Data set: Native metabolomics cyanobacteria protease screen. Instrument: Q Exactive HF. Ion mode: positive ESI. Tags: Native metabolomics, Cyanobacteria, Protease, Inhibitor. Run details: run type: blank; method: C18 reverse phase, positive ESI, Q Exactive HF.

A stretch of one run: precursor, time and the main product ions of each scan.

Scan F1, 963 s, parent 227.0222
69.0707 20
128.8310 13
131.1508 12
210.1771 12
227.0215 100

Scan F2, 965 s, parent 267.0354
61.0111 3
73.0474 94
91.0578 100
192.9831 2
211.0269 4
223.2697 4
225.0428 7
227.0222 12
229.0016 40
240.9474 6
247.0122 6
248.9880 4
250.9702 3
251.0049 6
252.9839 29
253.9555 4
265.0204 19
267.0352 21

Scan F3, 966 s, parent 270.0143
70.9937 72
108.8250 71
224.2698 100
249.5169 74

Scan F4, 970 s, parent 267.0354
61.0114 2
73.0474 100
91.0578 99
211.0282 5
224.2448 3
225.0439 6
227.0214 12
229.0014 36
240.9472 4
247.0132 7
248.9888 5
250.9690 5
251.0049 9
252.9835 30
254.9611 3
256.9429 4
265.0193 20
267.0352 22

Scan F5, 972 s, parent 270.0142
93.9817 63
224.2658 100
255.9643 66

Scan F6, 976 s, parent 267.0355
73.0474 88
91.0579 100
93.0375 2
143.9787 2
211.0278 5
223.0270 3
223.2595 3
225.0432 7
227.0230 12
229.0015 38
240.9472 7
247.0138 5
248.9894 5
251.0051 7
252.9830 26
256.9445 3
265.0198 22
267.0353 21

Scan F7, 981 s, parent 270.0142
78.9012 82
164.0363 97
224.2409 100

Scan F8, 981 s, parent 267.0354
55.0625 3
61.0116 3
69.0991 3
73.0474 97
91.0579 100
98.9765 3
211.0276 5
225.0429 5
227.0224 12
229.0012 35
240.9479 6
247.0115 5
248.9885 5
250.9696 4
251.0034 5
252.9832 27
265.0192 23
267.0352 18

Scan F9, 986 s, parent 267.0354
59.0320 2
73.0474 100
75.0265 4
91.0579 87
192.9815 2
211.0271 7
220.2005 6
225.0426 6
227.0225 11
229.0014 31
240.9465 3
247.0113 6
248.9883 4
250.9702 4
251.0043 7
252.9835 21
265.0197 21
267.0349 19

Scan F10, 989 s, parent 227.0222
53.0784 82
71.9993 100
87.8917 75
201.2391 87

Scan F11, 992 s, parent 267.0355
73.0474 100
91.0578 98
140.8701 2
210.9900 3
211.0281 7
223.0256 3
225.0431 4
227.0222 12
229.0015 38
238.9362 2
240.9478 5
247.0117 5
248.9913 3
250.9694 5
251.0044 8
252.9834 28
265.0193 24
267.0353 21

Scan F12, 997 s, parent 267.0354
61.0115 4
73.0474 100
91.0578 95
210.9910 3
211.0266 4
213.8616 3
225.0434 6
227.0221 12
229.0014 42
240.9464 6
247.0130 7
248.9884 4
250.9701 3
251.0046 11
252.9833 28
253.9554 3
265.0191 21
267.0348 24

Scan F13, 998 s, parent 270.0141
62.9718 51
64.0076 52
69.0681 54
70.0372 53
73.0468 61
91.0572 62
176.8693 61
216.2526 58
224.2597 100

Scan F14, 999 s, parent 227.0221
50.8594 60
54.5313 52
83.5528 70
120.2199 68
134.5679 65
143.7397 79
146.8835 63
158.4830 80
221.3342 100
221.3553 82

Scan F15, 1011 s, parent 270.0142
68.2288 96
71.2335 84
79.9308 80
90.6660 85
93.2700 100
134.3526 85
139.3118 85
151.2139 96

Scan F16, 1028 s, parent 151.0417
75.0444 56
76.0035 48
81.0703 55
93.0548 75
95.0858 76
109.0650 69
109.1014 63
151.0410 100

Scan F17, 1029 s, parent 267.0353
73.0474 92
75.0271 4
91.0579 100
192.9827 2
210.9902 3
211.0275 8
220.9852 4
225.0428 6
227.0220 15
229.0013 39
240.9465 7
247.0114 6
248.9874 4
250.9700 4
251.0044 5
252.9830 25
265.0199 23
267.0350 17

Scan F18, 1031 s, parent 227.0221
57.0706 82
164.0291 75
210.9907 100

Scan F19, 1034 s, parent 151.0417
75.0441 31
81.0704 36
81.8984 22
93.0545 31
95.0856 39
102.0573 19
109.0650 26
109.1013 24
113.9353 21
123.0812 23
151.0416 100

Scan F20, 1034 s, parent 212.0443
84.6677 62
98.8160 55
111.5310 54
112.1713 55
156.3927 63
212.0470 100

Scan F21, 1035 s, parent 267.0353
73.0474 98
75.0266 3
91.0578 100
211.0273 6
220.9899 4
225.0430 6
227.0215 13
229.0012 34
230.9815 2
240.9466 7
247.0125 6
248.9876 5
250.9694 4
251.0047 7
252.9835 25
253.9557 3
265.0186 22
267.0350 20

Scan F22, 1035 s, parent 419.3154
57.0705 41
71.0862 100
85.1016 49
149.0235 73

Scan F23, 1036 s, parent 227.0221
69.0702 100
97.0098 91
222.2294 71

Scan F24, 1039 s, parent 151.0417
81.0704 29
91.0580 30
93.0545 29
95.0858 53
105.0701 27
109.0654 30
109.1014 26
151.0419 100

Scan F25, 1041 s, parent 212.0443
97.0575 86
127.0291 85
212.0455 100

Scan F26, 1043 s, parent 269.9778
73.0471 5
93.0542 3
153.1461 3
220.8194 3
224.2517 3
267.9980 6
269.9766 100

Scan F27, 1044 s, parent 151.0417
67.0831 17
73.0471 19
75.0270 26
75.0444 26
81.0704 27
91.0580 26
93.0547 42
95.0339 21
95.0860 60
109.0652 36
109.1017 34
151.0421 100

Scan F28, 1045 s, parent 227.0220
55.0552 75
67.2703 60
97.7396 68
148.5902 68
224.2508 100

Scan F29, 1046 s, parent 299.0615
55.0595 15
73.0474 16
91.0581 24
268.9992 25
283.0505 17
285.0290 100
299.0633 17

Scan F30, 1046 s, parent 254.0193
73.0475 80
74.0467 23
74.0509 22
91.0578 100
92.0620 13
142.0713 11
221.8589 20
225.0417 15
226.0433 14
228.0204 25
229.0013 30
230.0013 57
252.0039 28
